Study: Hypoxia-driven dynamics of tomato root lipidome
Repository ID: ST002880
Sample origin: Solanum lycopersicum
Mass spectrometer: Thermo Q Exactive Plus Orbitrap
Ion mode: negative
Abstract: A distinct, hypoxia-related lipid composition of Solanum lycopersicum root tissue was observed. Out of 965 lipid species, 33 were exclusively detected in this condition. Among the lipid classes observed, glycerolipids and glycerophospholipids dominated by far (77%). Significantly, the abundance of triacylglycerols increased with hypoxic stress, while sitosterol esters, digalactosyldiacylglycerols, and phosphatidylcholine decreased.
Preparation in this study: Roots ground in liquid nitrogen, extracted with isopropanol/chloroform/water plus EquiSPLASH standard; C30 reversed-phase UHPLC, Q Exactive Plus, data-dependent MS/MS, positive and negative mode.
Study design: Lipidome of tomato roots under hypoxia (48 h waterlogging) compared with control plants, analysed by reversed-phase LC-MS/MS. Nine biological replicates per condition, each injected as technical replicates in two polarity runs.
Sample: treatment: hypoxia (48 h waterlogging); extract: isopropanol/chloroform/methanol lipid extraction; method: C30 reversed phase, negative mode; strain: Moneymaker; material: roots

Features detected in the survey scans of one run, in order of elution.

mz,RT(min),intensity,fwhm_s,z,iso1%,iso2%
112.9803,17.68,1.6e5,42,-,-,-
128.9273,17.68,1.5e5,245,-,-,-
144.9163,17.68,7.2e4,18,-,-,-
806.5923,17.71,8.1e4,10,1,44,-
965.6424,17.76,5.6e4,8,1,50,-
117.9178,17.81,5.5e5,6,-,-,-
744.5556,17.81,1.3e5,11,1,65,-
239.0595,17.84,6.3e4,14,-,-,-
115.9154,17.87,1.3e5,35,-,-,-
190.9205,17.87,7.3e4,305,-,-,-
257.9085,17.89,9.0e4,74,-,-,-
827.5903,17.89,7.6e4,11,1,53,-
144.9281,17.89,7.0e4,32,-,-,-
112.9897,17.95,7.2e4,37,-,-,-
204.8821,17.97,6.7e4,34,-,-,-
551.1990,18.00,1.1e5,83,-,-,-
991.6581,18.00,1.1e5,10,1,72,-
858.6244,18.00,6.4e4,10,-,-,-
117.9178,18.03,4.9e5,6,-,-,-
112.9804,18.03,1.9e5,51,-,-,-
158.9683,18.03,1.4e5,42,-,-,-
144.9161,18.03,7.2e4,6,-,-,-
113.0233,18.05,2.8e5,8,-,-,-
756.5555,18.05,1.5e5,10,1,36,-
654.5682,18.05,8.0e4,11,1,35,-
116.9312,18.05,7.8e4,81,-,-,-
112.9881,18.08,1.9e5,158,-,-,-
159.0389,18.08,1.2e5,50,-,-,-
115.9602,18.08,1.2e5,24,-,-,-
144.9285,18.08,7.5e4,16,-,-,-
814.6430,18.08,6.3e4,18,-,-,-
256.9064,18.11,2.1e5,62,-,-,-
158.9689,18.11,1.5e5,21,-,-,-
158.9814,18.11,1.4e5,115,-,-,-
112.9461,18.13,1.5e5,26,-,-,-
135.8937,18.13,1.3e5,24,-,-,-
198.8638,18.13,1.1e5,86,-,-,-
384.2630,18.13,8.5e4,22,-,-,-
132.8991,18.13,6.2e4,14,-,-,-
116.8872,18.13,6.2e4,22,-,-,-
490.7864,18.13,5.5e4,22,-,-,-
136.8905,18.16,3.5e5,22,-,-,-
974.6246,18.16,2.0e5,16,1,65,-
115.8797,18.16,1.1e5,26,-,-,-
681.5124,18.16,9.2e4,8,1,42,-
202.8568,18.16,5.6e4,19,-,-,-
150.8885,18.19,5.5e4,26,-,-,-
157.9834,18.19,5.4e4,78,-,-,-
307.9045,18.19,5.4e4,110,-,-,-
849.5892,18.21,2.0e5,11,1,51,-
798.6031,18.21,5.6e4,11,1,46,-
112.9978,18.24,8.6e4,37,-,-,-
113.0227,18.27,2.6e5,22,-,-,-
922.6397,18.27,1.2e5,13,1,33,-
294.1796,18.27,7.0e4,26,-,-,-
928.6351,18.27,6.4e4,16,1,62,-
976.6295,18.27,6.1e4,14,-,-,-
117.9178,18.29,5.1e5,8,-,-,-
823.5743,18.29,5.3e4,11,1,65,-
714.5081,18.32,1.7e5,10,1,37,-
112.9449,18.35,1.8e5,13,-,-,-
158.9088,18.35,1.1e5,16,-,-,-
116.8858,18.35,7.8e4,21,-,-,-
100.9246,18.40,4.9e5,58,-,-,-
134.9206,18.40,2.1e5,40,-,-,-
158.9831,18.40,1.3e5,29,-,-,-
115.9153,18.40,1.2e5,43,-,-,-
115.9251,18.40,6.4e4,26,-,-,-
158.9899,18.40,6.0e4,40,-,-,-
158.9109,18.43,9.9e4,13,-,-,-
870.6236,18.43,8.2e4,11,1,64,-
144.8669,18.43,6.3e4,13,-,-,-
115.9153,18.45,1.2e5,46,-,-,-
116.9678,18.45,8.7e4,26,-,-,-
144.9785,18.45,7.5e4,22,-,-,-
146.9266,18.48,1.6e5,104,-,-,-
130.9278,18.51,3.8e5,48,-,-,-
112.9447,18.51,1.8e5,8,-,-,-
144.9285,18.51,7.8e4,10,-,-,-
144.9162,18.51,6.9e4,30,-,-,-
100.9246,18.53,4.9e5,42,-,-,-
828.5768,18.53,4.4e5,13,1,46,16
303.8987,18.53,2.2e5,22,-,-,-
842.5878,18.53,1.8e5,22,1,51,16
417.8760,18.53,7.3e4,16,-,-,-
159.9818,18.53,7.2e4,26,-,-,-
117.9178,18.56,4.8e5,14,-,-,-
744.5559,18.56,3.0e5,10,1,42,-
127.0388,18.56,1.1e5,13,-,-,-
160.9345,18.56,1.1e5,24,-,-,-
158.8922,18.56,7.6e4,16,-,-,-
629.1271,18.56,7.6e4,21,1,45,-
112.9462,18.59,1.6e5,6,-,-,-
188.8871,18.59,1.6e5,243,-,-,-
782.5711,18.59,1.4e5,10,1,40,-
340.8597,18.67,1.0e5,139,-,-,-
709.5627,18.69,7.4e4,11,1,70,-
846.6235,18.72,1.5e5,13,1,50,20
996.7068,18.77,1.3e5,11,1,61,22
906.6442,18.77,1.3e5,10,1,37,-
844.6526,18.80,2.6e5,11,1,47,11
112.9804,18.80,1.8e5,32,-,-,-
609.5580,18.80,1.3e5,10,1,62,-
113.0243,18.80,1.0e5,27,-,-,-
158.9101,18.80,9.6e4,13,-,-,-
723.5358,18.80,7.6e4,11,1,58,-
677.5450,18.83,7.8e4,6,-,-,-
117.9178,18.85,5.3e5,13,-,-,-
119.9231,18.85,1.2e5,51,-,-,-
144.9278,18.85,7.0e4,11,-,-,-
210.9160,18.88,1.4e5,56,-,-,-
134.9206,18.91,2.1e5,24,-,-,-
101.9227,18.91,1.5e5,267,-,-,-
332.8554,18.91,9.3e4,27,-,-,-
119.9334,18.91,5.8e4,53,-,-,-
874.6632,18.93,3.9e5,16,1,48,14
814.5973,18.93,6.3e4,8,-,-,-
146.9302,18.93,5.6e4,21,-,-,-
782.5708,18.96,2.6e5,10,1,68,14
112.9449,18.96,2.0e5,38,-,-,-
158.9089,18.96,1.1e5,50,-,-,-
116.9238,18.96,9.0e4,30,-,-,-
146.9380,18.96,8.7e4,117,-,-,-
112.9463,19.01,1.3e5,22,-,-,-
837.5886,19.01,6.2e4,6,-,-,-
117.9178,19.04,4.9e5,14,-,-,-
112.9804,19.04,1.8e5,19,-,-,-
112.9899,19.04,9.7e4,37,-,-,-
112.9977,19.07,8.6e4,38,-,-,-
946.6906,19.09,1.1e5,11,1,71,26
849.5891,19.09,9.6e4,11,1,53,-
728.5261,19.09,6.1e4,8,-,-,-
112.9802,19.12,1.9e5,37,-,-,-
158.9676,19.12,1.5e5,88,-,-,-
956.6135,19.12,1.2e5,10,1,58,20
115.9152,19.12,1.2e5,37,-,-,-
796.5867,19.12,1.1e5,11,1,55,-
158.8921,19.12,7.6e4,21,-,-,-
910.6249,19.12,7.5e4,10,-,-,-
144.9162,19.12,7.2e4,14,-,-,-
127.0388,19.17,1.0e5,11,-,-,-
239.0596,19.25,8.1e4,14,-,-,-
919.5015,19.25,5.7e4,10,1,76,-
313.0787,19.28,8.3e4,13,-,-,-
165.0400,19.28,7.0e4,11,-,-,-
668.5843,19.28,6.4e4,10,-,-,-
100.9246,19.36,4.6e5,22,-,-,-
112.9977,19.36,8.0e4,18,-,-,-
115.9151,19.39,1.3e5,14,-,-,-
868.6085,19.39,1.0e5,13,1,63,-
872.6389,19.41,9.1e4,13,1,48,-
116.9683,19.41,7.6e4,88,-,-,-
144.9164,19.41,7.2e4,21,-,-,-
226.9782,19.44,4.5e5,126,1,5,-
874.6638,19.44,2.3e5,14,1,59,-
144.9282,19.44,8.0e4,38,-,-,-
854.5922,19.47,4.6e5,13,1,54,19
583.1367,19.47,1.2e5,38,-,-,-
822.6021,19.47,6.2e4,8,-,-,-
130.9278,19.49,3.4e5,45,-,-,-
101.9400,19.49,1.3e5,277,-,-,-
158.8922,19.49,7.0e4,27,-,-,-
116.9310,19.52,7.1e4,37,-,-,-
113.0230,19.55,2.9e5,10,-,-,-
551.1990,19.55,1.7e5,73,-,-,-
144.9794,19.55,6.7e4,70,-,-,-
884.6394,19.57,4.4e5,11,1,60,16
115.9154,19.57,1.1e5,29,-,-,-
798.5201,19.57,6.5e4,10,1,51,-
117.9178,19.60,5.2e5,8,-,-,-
652.5870,19.60,9.5e4,8,1,45,-
115.9601,19.63,1.1e5,24,-,-,-
116.9237,19.68,8.6e4,8,-,-,-
112.9977,19.68,7.6e4,24,-,-,-
127.0388,19.73,9.6e4,37,-,-,-
112.9884,19.76,2.1e5,104,-,-,-
117.9178,19.79,5.0e5,13,-,-,-
872.6394,19.81,2.8e5,11,1,61,17
577.4994,19.81,6.9e4,21,1,47,-
201.1127,19.84,1.2e5,22,-,-,-
188.1002,19.84,7.5e4,64,-,-,-
193.9308,19.84,7.0e4,34,-,-,-
851.6048,19.87,1.9e5,11,1,48,19
856.6524,19.87,1.6e5,11,1,57,-
826.5974,19.89,1.4e5,11,1,53,-
127.0388,19.89,9.9e4,14,-,-,-
144.9273,19.89,6.4e4,27,-,-,-
112.9803,19.92,1.8e5,70,-,-,-
117.9178,19.95,5.0e5,22,-,-,-
112.9459,19.95,1.9e5,51,-,-,-
116.9225,19.95,5.9e4,16,-,-,-
200.8840,19.97,6.3e4,35,-,-,-
858.6666,19.97,6.0e4,11,1,63,-
438.2094,19.97,5.3e4,129,-,-,-
113.0235,20.00,2.6e5,24,-,-,-
112.9909,20.00,5.6e4,59,-,-,-
784.5867,20.02,4.2e5,10,1,47,13
100.9245,20.02,4.2e5,10,-,-,-
998.7225,20.02,3.5e5,11,1,64,-
130.9277,20.02,2.8e5,6,-,-,-
